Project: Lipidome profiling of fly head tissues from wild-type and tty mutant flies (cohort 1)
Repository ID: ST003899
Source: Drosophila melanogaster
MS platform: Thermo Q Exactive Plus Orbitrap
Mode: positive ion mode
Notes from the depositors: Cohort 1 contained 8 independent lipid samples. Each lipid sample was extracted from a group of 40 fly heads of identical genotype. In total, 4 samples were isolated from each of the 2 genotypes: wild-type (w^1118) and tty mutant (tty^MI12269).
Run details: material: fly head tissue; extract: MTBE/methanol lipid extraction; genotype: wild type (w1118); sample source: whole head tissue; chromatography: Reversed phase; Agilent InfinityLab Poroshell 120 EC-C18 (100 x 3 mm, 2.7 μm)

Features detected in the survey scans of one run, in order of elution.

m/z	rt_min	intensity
742.619	14.40	1.9e5
800.653	14.40	1.5e5
613.523	14.40	1.4e5
694.585	14.40	8.8e4
337.105	14.40	7.4e4
534.887	14.40	6.0e4
776.607	14.41	5.1e5
626.562	14.41	1.5e5
720.590	14.41	1.3e5
747.638	14.41	1.1e5
724.609	14.41	1.0e5
447.915	14.41	8.7e4
528.499	14.41	8.1e4
761.615	14.42	5.4e5
619.530	14.42	1.6e5
956.577	14.42	1.1e5
579.582	14.42	7.8e4
366.264	14.42	7.2e4
787.530	14.42	6.3e4
379.393	14.42	5.1e4
491.482	14.42	5.1e4
551.504	14.43	5.2e5
699.539	14.43	1.8e5
682.691	14.43	1.2e5
449.912	14.43	7.1e4
655.491	14.43	5.8e4
617.568	14.44	1.3e5
712.609	14.44	1.2e5
796.582	14.44	1.1e5
591.496	14.44	1.1e5
392.288	14.45	3.2e5
790.631	14.45	2.5e5
777.610	14.45	9.2e4
728.640	14.45	8.6e4
556.603	14.46	2.9e5
681.687	14.46	2.2e5
329.005	14.46	1.6e5
860.730	14.46	1.1e5
363.228	14.46	1.0e5
784.666	14.46	1.0e5
